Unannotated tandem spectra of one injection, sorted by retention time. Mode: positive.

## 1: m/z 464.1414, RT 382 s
{"mz_values": [51.044, 85.032, 121.077, 127.045, 131.086, 145.052, 156.078, 157.075, 158.096, 163.024, 165.817, 179.052, 186.076, 202.986, 205.234, 207.022, 211.881, 213.090, 219.020, 233.063, 249.031, 321.186, 343.024, 349.176, 367.178, 375.078, 399.207, 416.242],
 "intensity_values": [16, 16, 16, 32, 32, 48, 64, 16, 16, 32, 16, 16, 16, 16, 16, 16, 16, 16, 32, 32, 80, 48, 48, 48, 32, 32, 32, 100]}

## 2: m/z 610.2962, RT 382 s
{"mz_values": [61.891, 106.855, 110.952, 147.070, 171.085, 221.099, 267.013, 281.064, 283.770, 295.115, 302.148, 303.134, 308.109, 309.099, 346.243, 349.163, 355.078, 358.984, 360.127, 375.931, 395.216, 398.172, 401.004, 407.194, 458.187, 489.067, 513.237, 610.298],
 "intensity_values": [2, 2, 2, 2, 3, 2, 2, 3, 2, 2, 3, 2, 10, 5, 2, 2, 11, 2, 2, 2, 2, 2, 2, 2, 3, 3, 3, 100]}

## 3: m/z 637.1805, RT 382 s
{"mz_values": [201.034, 312.083, 330.087, 508.118, 610.280, 619.166],
 "intensity_values": [3, 3, 100, 3, 12, 3]}

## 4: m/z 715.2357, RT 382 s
{"mz_values": [43.967, 90.037, 91.967, 146.062, 160.100, 221.057, 223.786, 228.979, 237.054, 260.849, 267.055, 270.042, 279.318, 308.084, 312.066, 316.821, 319.322, 330.092, 330.304, 333.202, 348.095, 357.080, 365.124, 373.091, 374.042, 455.264, 567.339, 715.243],
 "intensity_values": [11, 22, 11, 11, 11, 11, 11, 11, 11, 11, 11, 11, 11, 11, 11, 11, 11, 43, 11, 11, 11, 11, 11, 11, 11, 74, 22, 100]}

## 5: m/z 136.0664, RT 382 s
{"mz_values": [43.022, 46.035, 52.986, 54.035, 55.045, 55.999, 56.894, 63.025, 65.044, 67.031, 68.950, 69.060, 70.028, 72.037, 74.032, 74.913, 76.030, 77.011, 82.045, 88.020, 91.057, 92.032, 94.041, 98.884, 107.036, 109.019, 119.039, 136.067],
 "intensity_values": [5, 4, 4, 4, 4, 4, 4, 4, 5, 19, 4, 4, 5, 5, 5, 5, 10, 5, 5, 5, 19, 19, 14, 5, 5, 10, 100, 45]}

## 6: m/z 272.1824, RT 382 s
{"mz_values": [60.060, 70.068, 75.028, 106.060, 111.083, 112.089, 114.023, 116.074, 119.036, 123.058, 125.074, 128.086, 136.066, 141.073, 142.056, 143.041, 144.072, 145.042, 145.981, 151.055, 167.001, 168.025, 175.125, 178.999, 181.994, 197.983, 213.139, 226.090],
 "intensity_values": [9, 100, 4, 4, 4, 13, 4, 13, 9, 4, 4, 4, 9, 4, 9, 4, 4, 4, 4, 22, 9, 9, 22, 9, 9, 9, 9, 9]}

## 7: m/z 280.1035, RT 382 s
{"mz_values": [57.069, 82.038, 84.048, 86.099, 97.027, 101.058, 104.111, 114.060, 118.069, 127.042, 130.050, 131.063, 133.072, 134.071, 136.082, 139.052, 142.041, 143.063, 145.048, 146.993, 149.026, 150.033, 162.056, 180.073, 201.054, 202.056, 221.026, 262.190],
 "intensity_values": [16, 8, 8, 24, 8, 8, 60, 8, 4, 4, 4, 4, 4, 4, 4, 4, 8, 4, 4, 4, 48, 48, 8, 8, 12, 20, 100, 8]}

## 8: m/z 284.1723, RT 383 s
{"mz_values": [70.067, 86.096, 98.061, 101.039, 104.117, 110.073, 125.005, 126.055, 149.029, 150.028, 180.088, 184.079, 187.112, 195.120, 221.021, 266.104],
 "intensity_values": [100, 6, 6, 4, 4, 12, 4, 4, 4, 4, 4, 6, 26, 6, 4, 4]}

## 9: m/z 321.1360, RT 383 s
{"mz_values": [43.933, 44.051, 70.066, 74.007, 76.025, 76.925, 84.048, 85.012, 95.063, 97.037, 98.979, 101.075, 102.041, 104.099, 108.036, 110.055, 111.060, 114.063, 120.054, 130.053, 131.020, 147.080, 148.046, 157.066, 174.088, 187.116, 201.014, 321.138],
 "intensity_values": [4, 8, 8, 8, 8, 4, 8, 8, 4, 4, 4, 12, 12, 4, 4, 8, 8, 4, 4, 16, 8, 8, 100, 28, 8, 8, 8, 12]}

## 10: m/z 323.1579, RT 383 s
{"mz_values": [55.021, 74.011, 76.039, 83.063, 84.050, 85.042, 92.016, 96.043, 97.027, 112.040, 120.072, 126.060, 129.069, 130.052, 131.049, 138.061, 144.067, 160.011, 177.038, 181.068, 183.086, 185.044, 186.085, 198.078, 227.114, 231.051, 288.079, 296.819],
 "intensity_values": [6, 6, 6, 6, 25, 18, 15, 6, 6, 12, 9, 57, 15, 91, 22, 23, 12, 12, 100, 15, 9, 9, 9, 9, 12, 9, 15, 12]}

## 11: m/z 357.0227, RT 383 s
{"mz_values": [70.067, 82.067, 99.092, 102.059, 114.057, 116.076, 131.083, 132.069, 141.111, 142.098, 143.088, 157.108, 158.056, 160.064, 187.087, 201.094, 206.998, 229.170, 238.988, 247.103, 250.993, 253.007, 267.022, 294.994, 296.996, 309.034, 311.016, 357.021],
 "intensity_values": [25, 12, 19, 12, 12, 12, 12, 12, 12, 12, 49, 12, 12, 80, 12, 44, 19, 19, 12, 100, 12, 54, 47, 19, 99, 19, 81, 99]}

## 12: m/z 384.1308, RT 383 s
{"mz_values": [136.062, 162.083, 192.056, 206.075, 234.068, 252.083, 384.130],
 "intensity_values": [3, 5, 2, 4, 7, 100, 7]}

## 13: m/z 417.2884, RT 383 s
{"mz_values": [60.081, 70.066, 84.084, 86.098, 102.053, 116.074, 130.090, 140.122, 142.093, 144.144, 175.123, 189.163, 201.128, 203.162, 206.073, 229.130, 234.073, 245.123, 252.080, 258.152, 268.139, 269.151, 276.170, 287.175, 304.174, 373.295, 384.133, 417.286],
 "intensity_values": [2, 2, 4, 8, 2, 2, 6, 1, 2, 1, 2, 22, 2, 3, 2, 2, 2, 2, 20, 2, 2, 2, 2, 2, 2, 2, 2, 100]}

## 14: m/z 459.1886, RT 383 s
{"mz_values": [70.067, 123.056, 143.036, 156.081, 173.098, 175.134, 176.102, 184.076, 189.167, 192.078, 198.104, 201.130, 213.108, 226.079, 239.077, 243.105, 322.116, 339.141, 358.138, 397.182, 399.283, 415.167, 417.289, 432.859, 441.173, 442.169, 445.876, 459.192],
 "intensity_values": [3, 5, 5, 3, 2, 2, 2, 2, 3, 2, 2, 2, 2, 6, 5, 8, 3, 15, 10, 10, 3, 3, 20, 3, 5, 3, 3, 100]}

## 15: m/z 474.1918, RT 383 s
{"mz_values": [284.126, 327.132, 345.141, 459.186, 474.186],
 "intensity_values": [2, 100, 4, 3, 5]}

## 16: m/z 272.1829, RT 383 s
{"mz_values": [56.048, 60.059, 67.939, 69.072, 70.070, 75.034, 81.041, 86.092, 97.930, 98.063, 100.077, 112.092, 115.092, 116.074, 123.055, 124.156, 153.073, 157.117, 158.096, 175.121, 178.992, 180.084, 195.120, 196.016, 213.149, 238.130, 255.153, 272.184],
 "intensity_values": [6, 11, 6, 11, 100, 11, 6, 6, 6, 17, 6, 28, 6, 63, 11, 6, 11, 11, 11, 28, 11, 11, 17, 11, 11, 11, 22, 11]}

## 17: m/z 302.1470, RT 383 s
{"mz_values": [58.066, 68.053, 70.064, 83.062, 84.044, 86.062, 112.043, 115.086, 132.066, 141.106, 143.087, 171.084, 181.111, 239.109, 245.116, 267.103, 285.129],
 "intensity_values": [3, 3, 5, 2, 2, 100, 3, 2, 24, 2, 95, 12, 2, 2, 14, 2, 2]}

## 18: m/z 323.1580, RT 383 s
{"mz_values": [55.019, 74.009, 76.046, 84.048, 85.041, 86.069, 92.017, 95.004, 102.060, 113.034, 126.060, 130.053, 131.049, 138.063, 143.093, 144.068, 150.047, 160.007, 168.070, 177.040, 181.066, 186.079, 227.111, 231.046, 242.067, 245.121, 288.079, 296.822],
 "intensity_values": [5, 5, 5, 18, 14, 11, 8, 5, 11, 8, 49, 76, 31, 16, 14, 11, 8, 11, 16, 100, 8, 8, 8, 11, 8, 8, 14, 11]}

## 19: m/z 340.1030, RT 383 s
{"mz_values": [44.051, 49.918, 76.045, 84.046, 97.037, 115.077, 126.063, 127.039, 130.056, 131.050, 136.044, 139.077, 140.038, 141.934, 144.077, 148.039, 154.093, 155.087, 156.090, 158.095, 161.809, 173.101, 177.040, 181.064, 182.075, 199.070, 235.123, 264.018],
 "intensity_values": [40, 20, 40, 100, 20, 20, 40, 20, 40, 80, 20, 20, 20, 20, 20, 20, 20, 80, 20, 20, 20, 20, 60, 40, 20, 40, 40, 40]}

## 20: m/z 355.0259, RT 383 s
{"mz_values": [56.050, 58.065, 70.069, 84.068, 88.042, 98.064, 99.097, 102.060, 130.053, 132.071, 141.108, 142.081, 143.083, 157.105, 160.064, 195.973, 201.094, 205.005, 236.991, 247.103, 248.993, 251.006, 258.148, 265.021, 293.016, 294.999, 309.024, 355.025],
 "intensity_values": [6, 6, 33, 6, 9, 12, 6, 9, 9, 9, 14, 9, 42, 14, 63, 9, 46, 9, 12, 73, 14, 27, 12, 30, 9, 100, 62, 68]}

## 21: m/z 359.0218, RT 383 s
{"mz_values": [70.067, 86.062, 88.041, 98.086, 132.071, 143.083, 145.106, 160.066, 171.086, 173.101, 178.992, 187.078, 189.096, 199.963, 201.092, 208.998, 212.000, 240.982, 247.100, 255.007, 269.022, 294.999, 298.998, 309.017, 313.015, 342.111, 355.030, 359.024],
 "intensity_values": [24, 32, 16, 16, 16, 77, 16, 89, 16, 16, 16, 24, 16, 16, 32, 16, 16, 16, 94, 24, 32, 40, 100, 16, 81, 16, 16, 70]}

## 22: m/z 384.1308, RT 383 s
{"mz_values": [136.066, 158.100, 162.081, 175.123, 192.056, 206.073, 215.121, 234.068, 252.083, 361.200],
 "intensity_values": [3, 4, 5, 5, 3, 3, 3, 6, 100, 10]}

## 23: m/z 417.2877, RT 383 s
{"mz_values": [60.082, 84.082, 86.096, 100.115, 114.095, 130.087, 133.064, 136.062, 143.161, 147.122, 162.085, 173.098, 175.152, 176.134, 189.169, 201.144, 227.107, 229.130, 234.068, 245.127, 252.083, 258.150, 270.136, 276.163, 286.162, 287.178, 384.141, 417.291],
 "intensity_values": [2, 2, 4, 1, 1, 6, 1, 1, 1, 1, 2, 1, 1, 1, 16, 1, 1, 1, 1, 1, 11, 1, 1, 1, 1, 1, 1, 100]}

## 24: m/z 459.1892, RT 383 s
{"mz_values": [70.070, 123.055, 129.103, 143.031, 157.112, 189.165, 198.117, 220.080, 226.075, 239.075, 243.098, 277.143, 295.117, 312.125, 321.135, 339.133, 340.123, 344.186, 358.140, 362.194, 379.153, 397.182, 415.155, 417.286, 432.877, 441.179, 442.139, 459.192],
 "intensity_values": [2, 6, 3, 4, 1, 2, 2, 2, 4, 6, 8, 3, 2, 4, 2, 11, 4, 2, 19, 2, 2, 6, 5, 23, 2, 9, 2, 100]}

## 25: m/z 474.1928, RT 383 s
{"mz_values": [327.132, 345.143, 459.189, 474.195],
 "intensity_values": [100, 3, 3, 4]}

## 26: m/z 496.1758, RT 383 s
{"mz_values": [84.086, 87.042, 135.125, 164.025, 213.135, 246.301, 259.135, 269.054, 283.113, 286.136, 299.136, 313.112, 315.082, 319.985, 324.116, 327.134, 331.124, 331.311, 336.952, 345.135, 349.126, 367.124, 428.176, 453.162, 474.195, 478.176, 494.656, 496.176],
 "intensity_values": [3, 3, 3, 3, 3, 3, 3, 3, 3, 3, 3, 3, 3, 3, 3, 75, 3, 3, 3, 3, 7, 39, 7, 10, 10, 10, 7, 100]}

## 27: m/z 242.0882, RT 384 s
{"mz_values": [56.051, 60.083, 71.075, 80.974, 86.100, 98.985, 104.109, 106.993, 125.003, 137.005, 165.000, 166.068, 183.011, 184.081, 196.176, 242.089],
 "intensity_values": [5, 19, 14, 3, 85, 7, 37, 11, 28, 71, 8, 67, 8, 100, 3, 5]}

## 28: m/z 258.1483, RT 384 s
{"mz_values": [60.083, 86.099, 98.986, 104.109, 125.005, 166.067, 184.081],
 "intensity_values": [10, 22, 3, 100, 39, 7, 10]}

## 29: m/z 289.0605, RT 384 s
{"mz_values": [60.082, 71.076, 86.096, 98.987, 104.109, 110.078, 111.078, 112.028, 116.018, 125.000, 130.056, 140.025, 157.080, 158.033, 166.067, 184.077, 186.026, 243.048],
 "intensity_values": [8, 3, 11, 5, 100, 3, 6, 5, 5, 27, 3, 3, 5, 6, 9, 13, 11, 6]}

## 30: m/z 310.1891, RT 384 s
{"mz_values": [58.996, 60.993, 70.067, 76.023, 77.025, 78.019, 84.044, 85.050, 86.053, 86.992, 88.988, 98.063, 116.018, 117.022, 118.017, 130.053, 132.056, 142.033, 144.033, 146.011, 162.027, 164.021, 172.029, 180.072, 181.049, 213.128, 235.071, 247.063],
 "intensity_values": [4, 10, 12, 30, 6, 100, 34, 4, 2, 2, 2, 2, 6, 2, 23, 15, 4, 3, 9, 19, 8, 39, 4, 3, 9, 9, 3, 3]}

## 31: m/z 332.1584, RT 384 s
{"mz_values": [70.067, 76.025, 78.019, 84.047, 98.987, 100.025, 110.076, 116.079, 118.020, 123.061, 130.055, 136.059, 144.040, 146.010, 152.040, 156.083, 164.023, 170.033, 172.032, 181.053, 185.026, 189.090, 196.062, 203.040, 239.037, 287.061, 314.080, 315.062],
 "intensity_values": [100, 11, 29, 16, 11, 11, 11, 11, 11, 11, 16, 11, 11, 11, 21, 11, 21, 11, 11, 11, 16, 11, 11, 16, 16, 21, 21, 11]}

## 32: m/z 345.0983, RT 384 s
{"mz_values": [130.941, 136.845, 138.060, 142.058, 143.036, 147.056, 152.040, 153.066, 156.081, 158.091, 158.877, 163.095, 167.048, 168.008, 173.062, 181.066, 181.994, 184.077, 196.018, 199.024, 225.038, 226.079, 244.087, 275.062, 283.053, 310.065, 328.073, 345.101],
 "intensity_values": [16, 16, 16, 16, 32, 16, 16, 16, 16, 16, 16, 16, 16, 32, 16, 32, 48, 16, 16, 16, 32, 64, 32, 32, 32, 48, 32, 100]}

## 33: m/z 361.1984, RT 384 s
{"mz_values": [60.046, 70.067, 100.053, 102.062, 112.089, 113.075, 114.105, 115.089, 116.074, 130.053, 141.071, 158.098, 169.066, 172.113, 173.098, 175.124, 197.114, 198.094, 215.119, 232.148, 302.158, 308.150, 313.174, 325.177, 326.161, 331.180, 343.185, 361.197],
 "intensity_values": [6, 30, 23, 6, 20, 6, 3, 15, 24, 7, 3, 55, 13, 12, 10, 37, 4, 9, 39, 5, 3, 7, 5, 3, 4, 3, 12, 100]}

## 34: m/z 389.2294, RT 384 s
{"mz_values": [60.047, 70.064, 72.084, 100.056, 102.055, 112.091, 113.078, 115.088, 116.076, 130.052, 147.121, 158.096, 169.070, 172.115, 175.121, 187.114, 198.096, 215.125, 257.164, 274.203, 308.143, 313.166, 319.176, 325.172, 326.154, 343.185, 361.195, 389.229],
 "intensity_values": [3, 13, 3, 5, 3, 9, 2, 4, 11, 3, 5, 33, 5, 9, 28, 6, 3, 17, 3, 6, 6, 3, 3, 3, 3, 7, 100, 14]}

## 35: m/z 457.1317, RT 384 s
{"mz_values": [70.064, 81.035, 86.101, 88.032, 93.046, 102.048, 108.933, 110.076, 117.062, 124.095, 133.001, 141.110, 150.088, 156.083, 157.140, 171.077, 179.057, 200.839, 201.080, 213.128, 243.098, 302.136, 359.154, 414.122, 421.110, 430.850, 439.115, 457.128],
 "intensity_values": [34, 22, 11, 11, 11, 11, 11, 22, 22, 11, 11, 22, 11, 56, 11, 22, 11, 22, 11, 34, 34, 22, 67, 34, 22, 22, 100, 45]}

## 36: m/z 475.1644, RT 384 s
{"mz_values": [81.031, 120.886, 133.067, 143.115, 145.855, 147.112, 156.081, 171.053, 213.122, 216.106, 217.092, 222.822, 225.102, 241.126, 248.999, 258.157, 259.079, 260.306, 261.150, 263.141, 284.121, 311.081, 327.129, 328.134, 346.144, 429.168, 457.182, 475.160],
 "intensity_values": [3, 3, 5, 3, 3, 3, 3, 3, 3, 3, 3, 3, 3, 3, 3, 3, 8, 3, 3, 3, 5, 5, 41, 100, 8, 5, 5, 54]}

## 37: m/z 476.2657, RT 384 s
{"mz_values": [70.068, 114.071, 115.088, 134.053, 147.073, 158.095, 163.067, 170.994, 172.093, 173.098, 175.126, 177.116, 210.780, 211.127, 213.092, 229.134, 231.104, 242.048, 284.125, 327.139, 328.131, 329.150, 330.077, 330.191, 346.152, 432.239, 458.259, 476.260],
 "intensity_values": [6, 6, 6, 6, 3, 6, 3, 3, 3, 3, 15, 3, 3, 3, 12, 12, 9, 3, 6, 9, 20, 9, 6, 12, 6, 9, 12, 100]}

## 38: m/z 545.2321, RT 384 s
{"mz_values": [76.899, 129.108, 145.026, 147.122, 155.830, 160.091, 169.063, 180.116, 185.097, 186.127, 195.085, 197.135, 199.116, 201.098, 204.906, 211.123, 226.168, 242.157, 260.207, 327.134, 330.089, 347.230, 384.238, 428.266, 476.141, 476.276, 501.323, 527.348],
 "intensity_values": [6, 12, 6, 6, 6, 6, 6, 6, 6, 6, 6, 6, 6, 17, 6, 6, 6, 6, 12, 100, 12, 12, 12, 12, 12, 23, 12, 17]}

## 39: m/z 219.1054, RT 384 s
{"mz_values": [43.912, 44.053, 56.050, 64.055, 70.073, 82.069, 84.048, 85.032, 90.061, 98.980, 102.058, 104.056, 110.064, 122.972, 128.077, 130.053, 134.143, 146.083, 155.087, 156.067, 156.878, 159.144, 161.093, 166.843, 169.145, 170.904, 175.128, 202.073],
 "intensity_values": [4, 12, 8, 4, 4, 4, 100, 4, 8, 12, 4, 8, 4, 4, 8, 16, 4, 4, 4, 16, 4, 4, 4, 4, 4, 4, 4, 8]}

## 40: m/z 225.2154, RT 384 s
{"mz_values": [48.078, 56.054, 70.067, 81.071, 83.000, 84.046, 86.032, 87.098, 93.947, 94.071, 95.066, 96.084, 101.011, 102.058, 105.032, 110.064, 111.005, 116.042, 123.102, 127.050, 128.070, 130.060, 136.083, 139.127, 144.018, 161.006, 165.128, 211.879],
 "intensity_values": [14, 14, 41, 14, 41, 27, 14, 14, 14, 14, 14, 100, 27, 14, 14, 14, 27, 27, 14, 14, 14, 14, 14, 27, 14, 14, 14, 27]}

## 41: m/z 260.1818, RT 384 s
{"mz_values": [46.066, 60.082, 62.932, 70.065, 71.062, 72.082, 84.046, 86.100, 88.088, 98.975, 104.111, 105.114, 106.117, 110.064, 114.068, 115.088, 116.074, 125.006, 126.006, 127.007, 130.064, 151.868, 172.117, 173.098, 179.875, 186.089, 207.884, 229.132],
 "intensity_values": [11, 11, 11, 100, 41, 11, 21, 11, 11, 83, 27, 16, 16, 11, 11, 21, 16, 16, 11, 11, 11, 16, 21, 16, 16, 16, 30, 16]}

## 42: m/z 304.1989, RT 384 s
{"mz_values": [44.050, 60.084, 69.069, 70.064, 71.049, 74.004, 81.069, 84.086, 85.041, 86.066, 88.046, 104.109, 113.063, 123.102, 124.015, 126.057, 127.061, 128.032, 129.071, 130.087, 135.062, 140.077, 145.082, 156.072, 166.083, 173.133, 201.038, 287.159],
 "intensity_values": [25, 50, 25, 50, 25, 75, 25, 100, 25, 25, 25, 25, 50, 25, 25, 25, 25, 100, 50, 100, 25, 25, 25, 75, 25, 50, 75, 50]}

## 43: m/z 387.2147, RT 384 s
{"mz_values": [46.067, 47.060, 70.065, 72.083, 97.031, 115.091, 116.073, 123.056, 127.021, 130.066, 134.026, 136.023, 140.015, 153.039, 158.105, 167.996, 173.094, 185.095, 189.095, 197.137, 203.154, 217.001, 227.022, 244.940, 310.008, 328.052, 346.052, 387.219],
 "intensity_values": [8, 8, 15, 15, 15, 15, 23, 23, 8, 8, 8, 23, 8, 8, 8, 8, 8, 15, 8, 8, 30, 15, 15, 15, 15, 15, 38, 100]}

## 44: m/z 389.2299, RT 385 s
{"mz_values": [70.067, 72.078, 84.086, 112.091, 116.076, 130.061, 141.086, 142.100, 147.086, 148.806, 157.112, 158.100, 169.092, 170.003, 170.130, 175.126, 187.114, 189.953, 191.064, 196.058, 197.135, 207.076, 215.148, 257.162, 273.133, 274.203, 371.250, 372.212],
 "intensity_values": [29, 19, 19, 19, 19, 19, 10, 19, 10, 10, 10, 19, 10, 10, 10, 100, 49, 10, 10, 10, 19, 10, 19, 19, 19, 81, 19, 19]}

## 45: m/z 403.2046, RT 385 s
{"mz_values": [70.067, 113.075, 114.056, 141.068, 148.068, 152.062, 156.088, 158.093, 159.084, 167.211, 171.114, 175.130, 176.125, 185.084, 187.074, 188.181, 195.097, 199.112, 205.079, 211.123, 227.253, 228.114, 256.137, 257.157, 273.126, 290.160, 306.145, 327.162],
 "intensity_values": [100, 28, 28, 28, 42, 14, 14, 42, 28, 14, 42, 42, 14, 14, 28, 14, 14, 70, 28, 14, 14, 14, 28, 28, 28, 28, 42, 28]}

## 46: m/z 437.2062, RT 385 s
{"mz_values": [84.047, 120.067, 124.094, 125.054, 126.058, 130.050, 133.066, 138.058, 156.065, 157.066, 161.988, 163.070, 163.931, 167.084, 168.067, 171.077, 175.085, 186.085, 195.085, 199.076, 204.094, 215.959, 216.108, 217.090, 224.211, 234.122, 235.095, 403.233],
 "intensity_values": [24, 12, 12, 12, 100, 49, 12, 24, 12, 24, 12, 12, 12, 24, 24, 12, 24, 24, 12, 12, 61, 12, 24, 100, 12, 65, 12, 24]}

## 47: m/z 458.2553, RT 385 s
{"mz_values": [70.067, 112.086, 116.074, 141.105, 147.959, 156.078, 157.098, 158.831, 169.099, 172.115, 172.968, 175.860, 181.100, 185.065, 186.091, 187.062, 188.038, 197.110, 201.036, 214.129, 234.113, 243.100, 255.160, 283.155, 343.180, 361.203, 440.126, 458.259],
 "intensity_values": [20, 8, 12, 8, 4, 4, 4, 4, 4, 8, 4, 4, 4, 4, 4, 4, 4, 16, 4, 4, 8, 8, 12, 8, 16, 12, 12, 100]}

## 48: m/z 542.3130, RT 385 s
{"mz_values": [47.002, 70.068, 96.965, 102.927, 135.874, 136.064, 147.182, 168.937, 171.189, 180.877, 188.811, 191.039, 212.749, 219.878, 227.103, 244.171, 245.101, 269.192, 275.878, 285.176, 297.006, 299.153, 312.085, 317.691, 325.398, 374.074, 458.259, 542.314],
 "intensity_values": [9, 9, 9, 9, 18, 28, 9, 9, 9, 9, 9, 18, 9, 9, 9, 9, 9, 18, 9, 9, 9, 9, 9, 9, 18, 18, 28, 100]}

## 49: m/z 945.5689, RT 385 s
{"mz_values": [90.042, 103.134, 166.155, 237.110, 243.039, 315.142, 321.296, 330.074, 334.706, 478.775, 521.167, 542.321, 552.365, 581.170, 589.023, 625.261, 666.632, 666.948, 713.402, 719.749, 759.843, 829.170, 838.170, 869.759, 889.033, 890.186, 942.577, 945.574],
 "intensity_values": [6, 6, 6, 6, 6, 6, 6, 6, 6, 6, 6, 17, 6, 6, 6, 6, 5, 5, 6, 6, 6, 6, 6, 6, 6, 6, 6, 100]}

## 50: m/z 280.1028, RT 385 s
{"mz_values": [41.914, 43.962, 57.073, 58.075, 59.048, 62.937, 67.017, 71.076, 84.081, 86.096, 97.031, 104.110, 114.056, 131.060, 146.990, 148.044, 149.028, 150.035, 153.860, 180.069, 181.878, 198.118, 199.890, 201.056, 202.050, 209.881, 221.028, 262.190],
 "intensity_values": [4, 4, 7, 11, 4, 4, 4, 14, 7, 30, 7, 73, 7, 7, 7, 7, 92, 40, 14, 7, 7, 7, 7, 7, 11, 11, 100, 7]}

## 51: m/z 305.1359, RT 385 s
{"mz_values": [110.073, 112.092, 129.070, 130.063, 139.907, 140.080, 144.006, 149.029, 150.059, 152.076, 154.979, 156.088, 164.023, 166.000, 168.001, 171.011, 171.999, 174.068, 199.092, 221.013, 226.113, 227.084, 232.110, 243.109, 244.110, 261.149, 270.095, 280.111],
 "intensity_values": [50, 50, 25, 25, 25, 50, 25, 25, 75, 50, 25, 25, 25, 25, 25, 50, 75, 25, 50, 50, 50, 50, 50, 50, 50, 50, 100, 50]}

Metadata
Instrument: ABI Sciex 6600 TripleTOF
Run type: pooled QC
Sample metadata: chromatography: Reversed phase; ACQUITY UPLC BEH Amide (100 x 2.1mm,1.7um); sample source: MCF-7 cell; treatment: quality control; material: Breast cancer cells
Dataset: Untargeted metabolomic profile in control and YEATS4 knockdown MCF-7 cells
